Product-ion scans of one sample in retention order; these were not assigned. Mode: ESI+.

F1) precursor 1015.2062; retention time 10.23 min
1015.200 | 100.0; 1013.220 | 51.2; 1012.744 | 18.1
995.685 | 24.9; 995.190 | 53.2; 994.686 | 60.3
965.638 | 20.8; 418.256 | 17.2; 233.178 | 19.6
87.044 | 90.3

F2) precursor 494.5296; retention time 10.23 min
492.486 | 19.6; 491.368 | 29.1; 242.248 | 26.6
186.905 | 22.1; 162.997 | 18.4; 158.965 | 100.0
145.092 | 25.3; 133.078 | 18.4; 90.977 | 26.6
87.046 | 26.6

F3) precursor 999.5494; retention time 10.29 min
686.438 | 7.2; 685.433 | 17.8; 338.107 | 14.5
337.104 | 100.0

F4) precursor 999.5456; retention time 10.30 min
686.433 | 8.0; 685.432 | 18.2; 338.107 | 16.6
337.104 | 100.0

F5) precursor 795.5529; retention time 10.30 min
793.486 | 100.0; 679.458 | 20.1; 621.414 | 20.3
496.337 | 20.3; 409.261 | 34.5; 389.253 | 24.7
175.129 | 20.3; 117.088 | 27.5; 99.082 | 20.1
87.043 | 25.1

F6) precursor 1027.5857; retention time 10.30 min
1025.654 | 6.9; 686.433 | 5.1; 685.427 | 11.3
366.141 | 25.2; 365.133 | 100.0

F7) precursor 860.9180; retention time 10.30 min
860.924 | 100.0; 859.276 | 20.6; 858.914 | 8.3
803.874 | 16.7; 803.554 | 20.2; 803.213 | 20.6
802.888 | 22.8; 795.548 | 9.0; 175.136 | 10.5
117.090 | 9.0

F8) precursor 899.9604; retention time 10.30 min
899.959 | 100.0; 898.309 | 20.8; 897.978 | 22.9
897.644 | 10.4; 554.377 | 9.8; 397.921 | 8.8
389.250 | 9.2; 115.075 | 14.6; 90.977 | 15.0
87.042 | 17.3

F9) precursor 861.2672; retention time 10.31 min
861.263 | 100.0; 859.601 | 29.2; 859.275 | 16.2
857.960 | 4.8; 857.604 | 4.8; 803.889 | 7.9
803.562 | 9.1; 803.221 | 15.7; 802.891 | 14.3
101.097 | 4.7

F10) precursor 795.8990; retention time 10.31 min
793.494 | 100.0; 554.376 | 22.1; 496.332 | 28.8
467.309 | 25.7; 447.292 | 22.1; 438.787 | 21.6
438.287 | 33.1; 157.120 | 22.1; 117.090 | 22.1
99.080 | 26.6

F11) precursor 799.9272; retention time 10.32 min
796.553 | 86.6; 795.544 | 97.5; 583.885 | 100.0
525.351 | 76.7; 496.330 | 93.6; 467.813 | 75.7
438.797 | 66.4; 438.289 | 87.6; 99.081 | 77.2
87.044 | 69.3

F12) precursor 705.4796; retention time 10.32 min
705.470 | 31.0; 703.808 | 4.8; 702.504 | 5.7
687.476 | 4.6; 686.805 | 8.6; 366.141 | 15.3
365.135 | 100.0; 337.104 | 4.7; 87.045 | 4.4

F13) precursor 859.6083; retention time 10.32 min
859.597 | 100.0; 803.893 | 43.5; 803.551 | 85.8
803.219 | 82.5; 802.898 | 68.7; 802.876 | 65.0
612.420 | 47.6; 389.253 | 38.2; 117.088 | 35.0
115.075 | 40.2

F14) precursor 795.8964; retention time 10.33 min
793.493 | 100.0; 467.308 | 50.1; 447.292 | 31.3
438.292 | 28.1; 409.268 | 35.2; 273.185 | 28.1
175.131 | 28.6; 157.124 | 33.7; 117.090 | 46.9
87.044 | 35.5

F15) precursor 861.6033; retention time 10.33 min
861.597 | 100.0; 859.945 | 24.3; 859.609 | 57.4
859.271 | 28.0; 853.587 | 12.5; 803.884 | 10.5
803.554 | 23.3; 803.227 | 25.5; 802.889 | 23.1
87.042 | 10.6

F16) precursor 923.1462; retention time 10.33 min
923.144 | 100.0; 921.610 | 16.1; 920.661 | 16.7
920.160 | 17.4; 919.640 | 22.4; 919.293 | 23.1
899.976 | 16.5; 789.988 | 13.7; 261.116 | 16.7
157.120 | 14.4

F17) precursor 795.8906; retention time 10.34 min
793.488 | 100.0; 792.536 | 21.6; 467.316 | 34.9
447.292 | 25.4; 267.178 | 30.0; 244.163 | 22.8
117.090 | 38.7; 115.076 | 20.9; 99.080 | 48.3
87.043 | 27.0

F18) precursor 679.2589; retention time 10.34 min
677.405 | 20.1; 663.456 | 16.6; 551.330 | 8.3
495.269 | 6.8; 366.140 | 17.1; 365.135 | 100.0
338.110 | 13.9; 337.104 | 40.0

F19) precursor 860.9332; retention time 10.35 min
860.931 | 100.0; 859.279 | 21.4; 858.923 | 11.0
803.910 | 13.2; 803.551 | 23.7; 803.212 | 57.5
802.899 | 27.6; 641.438 | 12.6; 525.347 | 11.6
117.087 | 14.6

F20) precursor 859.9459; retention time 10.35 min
859.948 | 24.4; 855.923 | 21.7; 803.880 | 53.3
803.552 | 65.9; 803.219 | 100.0; 802.877 | 42.3
795.542 | 25.0; 612.412 | 26.9; 525.340 | 33.0
371.240 | 20.3

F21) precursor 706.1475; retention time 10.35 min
706.144 | 31.1; 704.473 | 13.0; 704.148 | 7.5
703.815 | 6.2; 703.512 | 4.5; 702.991 | 5.8
366.141 | 18.0; 365.135 | 100.0; 337.104 | 5.9

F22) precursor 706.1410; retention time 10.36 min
706.146 | 38.9; 704.488 | 12.6; 703.818 | 7.2
366.138 | 17.5; 365.134 | 100.0; 337.104 | 8.8
226.951 | 5.5; 186.125 | 4.0; 117.090 | 6.1
87.043 | 7.1

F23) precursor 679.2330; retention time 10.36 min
677.403 | 29.5; 663.446 | 5.4; 607.399 | 4.5
551.320 | 6.1; 439.200 | 4.5; 383.138 | 5.6
366.139 | 24.3; 365.135 | 100.0; 338.105 | 9.5
337.102 | 56.6

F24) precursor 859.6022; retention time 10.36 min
859.610 | 100.0; 855.596 | 30.8; 853.617 | 23.9
803.883 | 54.7; 803.559 | 89.5; 803.220 | 97.9
802.885 | 95.4; 612.410 | 28.9; 175.132 | 24.9
117.090 | 61.2

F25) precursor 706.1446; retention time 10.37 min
706.145 | 37.2; 704.475 | 16.2; 704.149 | 13.0
703.814 | 9.1; 686.801 | 5.2; 366.139 | 20.9
365.135 | 100.0; 175.132 | 4.1; 87.044 | 5.9

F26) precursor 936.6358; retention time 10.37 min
936.641 | 100.0; 934.652 | 30.2; 934.169 | 20.1
933.141 | 14.5; 932.662 | 16.4; 778.430 | 12.9
583.390 | 11.5; 397.240 | 10.5; 338.106 | 16.2
226.952 | 10.8

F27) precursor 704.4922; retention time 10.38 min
702.821 | 4.2; 661.448 | 4.4; 371.240 | 5.6
367.140 | 5.8; 366.141 | 25.2; 365.135 | 100.0
365.065 | 4.7; 244.165 | 6.4; 117.088 | 7.6
87.043 | 10.5

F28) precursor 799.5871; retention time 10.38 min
795.541 | 100.0; 679.462 | 56.2; 641.933 | 58.7
554.369 | 49.8; 525.852 | 76.1; 525.354 | 52.1
496.327 | 50.7; 438.292 | 56.0; 409.267 | 51.1
117.090 | 52.7

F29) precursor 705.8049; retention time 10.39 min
705.802 | 57.0; 704.149 | 8.8; 703.818 | 13.7
703.006 | 4.8; 366.138 | 22.4; 365.136 | 100.0
365.085 | 5.1; 226.950 | 4.1; 117.093 | 4.3
87.044 | 8.0

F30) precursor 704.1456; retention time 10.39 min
702.502 | 12.5; 701.495 | 9.1; 700.465 | 7.3
366.138 | 19.9; 365.134 | 100.0; 258.165 | 7.0
244.162 | 14.3; 200.121 | 5.6; 175.132 | 6.6
87.043 | 25.7

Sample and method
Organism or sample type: Homo sapiens
MS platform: maXis
Study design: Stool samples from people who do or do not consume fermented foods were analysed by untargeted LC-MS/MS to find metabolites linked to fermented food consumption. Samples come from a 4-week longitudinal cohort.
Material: feces
Dataset: Danone fermentation study
Keywords: fecal, fermentation, fermented foods
